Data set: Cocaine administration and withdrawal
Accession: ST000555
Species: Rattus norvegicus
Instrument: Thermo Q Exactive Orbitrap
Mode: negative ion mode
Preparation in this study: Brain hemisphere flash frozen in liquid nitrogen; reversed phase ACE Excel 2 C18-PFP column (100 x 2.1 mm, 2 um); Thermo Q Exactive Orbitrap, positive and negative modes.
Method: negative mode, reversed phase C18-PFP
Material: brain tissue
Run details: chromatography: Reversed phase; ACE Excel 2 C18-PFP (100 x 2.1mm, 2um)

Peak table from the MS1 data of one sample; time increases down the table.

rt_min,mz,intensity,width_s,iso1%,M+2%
5.08,849.0,6.4e3,4,-,-
5.09,517.2,1.3e4,2,-,-
5.09,101.0,1.2e4,60,-,-
5.09,353.2,9.8e3,7,-,-
5.09,957.6,9.0e3,3,-,-
5.09,727.2,8.2e3,2,-,-
5.09,518.3,8.0e3,3,-,-
5.09,545.3,6.2e3,3,-,-
5.10,209.2,2.7e4,2,12,-
5.10,479.3,1.6e4,2,38,-
5.10,412.4,1.2e4,3,-,-
5.10,346.3,1.0e4,2,-,-
5.10,416.3,7.3e3,13,-,-
5.10,961.4,6.2e3,5,-,-
5.10,282.3,6.0e3,7,-,-
5.10,265.2,3.9e4,2,23,-
5.10,900.5,1.6e4,3,-,-
5.10,245.2,1.5e4,2,-,-
5.10,382.4,1.2e4,4,-,-
5.10,399.3,1.0e4,3,-,-
5.10,786.2,9.8e3,6,-,-
5.10,762.2,9.3e3,2,74,-
5.10,415.3,9.0e3,5,-,-
5.10,419.3,8.6e3,5,-,-
5.10,368.3,6.5e3,3,-,-
5.10,959.2,6.2e3,3,-,-
5.11,315.3,5.7e4,2,-,-
5.11,430.3,1.5e4,4,-,-
5.11,257.2,1.5e4,2,-,-
5.11,325.3,1.1e4,4,-,-
5.11,784.4,1.1e4,2,-,-
5.11,609.3,9.2e3,6,-,-
5.11,421.1,7.9e3,6,-,-
5.11,809.7,7.8e3,5,-,-
5.11,466.5,6.3e3,4,-,-
5.12,301.2,2.5e4,4,29,-
5.12,872.6,1.4e4,5,-,-
5.12,432.3,1.1e4,4,-,-
5.12,228.6,1.1e4,3,-,-
5.12,426.3,9.4e3,2,-,-
5.12,460.2,9.2e3,7,-,-
5.12,478.8,8.5e3,2,-,-
5.12,495.3,8.1e3,9,-,-
5.12,931.1,7.9e3,6,57,-
5.12,586.6,7.7e3,2,-,-
5.12,879.2,7.6e3,5,-,-
5.12,526.5,6.3e3,3,-,-
5.12,610.5,6.0e3,6,-,-
5.12,420.3,5.9e3,3,-,-
5.12,329.3,4.6e4,2,-,-
5.12,703.2,1.8e4,2,-,-
5.12,764.7,1.6e4,4,-,-
5.12,463.3,1.3e4,3,-,-
5.12,967.4,1.3e4,4,-,-
5.12,611.3,1.1e4,2,41,-
5.12,705.3,8.6e3,2,-,-
5.12,975.4,8.6e3,3,-,-
5.12,834.6,7.6e3,5,-,-
5.12,890.8,6.8e3,2,-,-
5.13,498.4,3.1e4,2,-,-
5.13,233.2,2.4e4,2,-,-
5.13,417.3,1.0e4,2,-,-
5.13,715.2,1.0e4,5,-,-
5.13,464.3,7.3e3,2,-,-
5.13,219.2,6.5e3,8,-,-
5.14,337.2,3.7e4,3,-,-
5.14,679.3,3.4e4,3,24,-
5.14,290.2,3.2e4,2,-,-
5.14,273.3,1.9e4,3,-,-
5.14,741.0,1.6e4,4,40,-
5.14,251.2,1.4e4,4,-,-
5.14,493.0,1.3e4,3,-,-
5.14,701.1,1.2e4,3,61,-
5.14,733.2,1.1e4,2,-,-
5.14,288.2,1.0e4,3,-,-
5.14,274.3,8.1e3,4,-,-
5.14,354.4,7.3e3,5,-,-
5.14,158.2,6.0e3,6,-,-
5.14,952.4,2.5e4,3,-,-
5.14,448.4,2.4e4,4,44,-
5.14,736.3,8.3e3,4,-,-
5.14,721.9,7.9e3,4,-,-
5.14,344.4,7.3e3,8,-,-
5.14,655.3,6.6e3,5,-,-
5.15,304.3,4.5e4,2,35,29
5.15,457.4,3.5e4,2,-,-
5.15,895.1,1.7e4,2,-,-
5.15,355.2,9.3e3,2,-,-
5.15,408.4,8.5e3,5,-,-
5.15,325.1,8.2e3,2,-,-
5.15,443.2,7.8e3,7,-,-
5.15,564.4,7.6e3,2,-,-
5.15,358.5,6.5e3,2,-,-
5.16,402.2,3.1e4,1,-,-
5.16,320.3,2.6e4,2,-,-
5.16,869.0,1.2e4,3,-,-
5.16,747.4,1.0e4,3,-,-
5.16,890.2,1.0e4,4,-,-
5.16,623.3,1.0e4,3,-,-
5.16,620.6,6.2e3,5,-,-
5.16,862.3,3.8e4,1,-,-
5.16,475.4,3.6e4,1,19,-
5.16,381.3,2.8e4,2,-,-
5.16,341.2,2.4e4,1,-,-
5.16,518.3,1.8e4,3,-,-
5.16,890.5,1.7e4,4,-,-
5.16,396.3,1.7e4,1,-,-
5.16,506.1,1.6e4,1,-,-
5.16,145.0,1.5e4,5,-,-
5.16,899.3,1.5e4,2,-,-
5.16,743.3,1.5e4,2,-,-
5.16,718.7,1.4e4,3,-,-
5.16,597.4,1.4e4,2,-,-
5.16,409.4,1.3e4,1,-,-
5.16,956.8,1.2e4,6,-,-
5.16,490.3,1.2e4,5,-,-
5.16,181.1,1.2e4,2,-,-
5.16,360.7,1.0e4,3,-,-
5.16,421.5,1.0e4,6,-,-
5.16,920.9,1.0e4,1,-,-
5.16,326.3,9.5e3,4,-,-
5.16,138.1,8.1e3,3,-,-
5.16,805.6,8.1e3,4,-,-
5.16,988.3,7.2e3,3,-,-
5.16,825.8,6.4e3,2,-,-
5.16,437.5,6.3e3,4,-,-
5.16,768.1,6.2e3,3,-,-
5.17,283.3,5.3e4,3,-,-
5.17,497.3,2.7e4,2,-,-
5.17,343.3,1.8e4,6,-,-
5.17,404.4,1.6e4,2,-,-
5.17,727.4,1.6e4,3,-,-
5.17,469.3,1.3e4,4,-,-
5.17,93.0,1.2e4,4,-,-
5.17,783.6,1.2e4,2,-,-
5.17,937.2,1.1e4,1,-,-
5.17,781.0,9.3e3,3,-,-
5.17,397.4,8.9e3,2,-,-
5.17,558.5,8.6e3,4,-,-
5.17,523.3,7.7e3,12,-,-
5.17,756.8,7.6e3,4,-,-
5.17,456.3,6.9e3,3,-,-
5.17,905.3,6.8e3,2,-,-
5.17,614.3,6.5e3,5,-,-
5.17,716.0,6.4e3,3,-,-
5.17,237.2,4.5e4,2,-,-
5.17,705.2,2.9e4,2,65,-
5.17,245.1,2.1e4,3,-,-
5.17,384.3,1.7e4,3,-,-
5.17,699.4,1.2e4,3,-,-
5.17,280.2,1.2e4,3,-,-
5.17,411.4,9.6e3,7,-,-
5.17,950.1,9.4e3,3,-,-
5.17,741.3,8.9e3,2,-,-
5.17,781.5,7.3e3,3,-,-
5.17,697.3,6.5e3,3,-,-
5.18,957.7,3.2e4,2,43,-
5.18,284.4,2.0e4,3,-,-
5.18,810.6,1.7e4,5,-,-
5.18,649.4,1.6e4,2,-,-
5.18,671.5,1.6e4,3,-,-
5.18,766.8,1.3e4,4,-,-
5.18,628.6,1.3e4,2,-,-
5.18,731.6,1.2e4,3,-,-
5.18,363.1,9.8e3,3,-,-
5.18,669.4,9.6e3,2,-,-
5.18,545.4,9.0e3,3,-,-
5.18,602.6,8.1e3,3,-,-
5.18,693.3,6.1e3,4,-,-
5.18,689.3,6.0e3,3,-,-
5.19,281.1,5.2e4,2,-,-
5.19,291.2,3.4e4,2,-,-
5.19,427.5,2.4e4,2,-,-
5.19,385.2,1.5e4,3,-,-
5.19,895.2,1.5e4,2,-,-
5.19,871.7,1.2e4,2,-,-
5.19,978.9,9.6e3,5,-,-
5.19,613.6,7.8e3,2,-,-
5.19,221.1,6.5e3,2,-,-
5.19,289.0,6.5e3,4,-,-
5.19,875.2,4.2e4,7,-,-
5.19,293.3,3.7e4,3,-,-
5.19,433.3,3.4e4,2,26,-
5.19,387.2,1.3e4,3,-,-
5.19,355.2,1.3e4,3,-,-
5.19,454.4,7.5e3,3,-,-
5.19,369.2,7.5e3,4,-,-
5.19,559.6,7.3e3,3,-,-
5.19,973.6,7.2e3,2,-,-
5.19,377.3,6.3e3,4,-,-
5.19,577.2,6.0e3,6,-,-
5.20,267.3,3.4e4,4,-,-
5.20,235.2,3.3e4,3,-,-
5.20,847.4,3.1e4,3,65,-
5.20,541.4,2.7e4,3,46,-
5.20,268.4,2.3e4,2,-,-
5.20,415.2,1.9e4,3,-,-
5.20,410.3,1.5e4,2,-,-
5.20,728.1,1.2e4,2,-,-
5.20,483.2,1.1e4,3,-,-
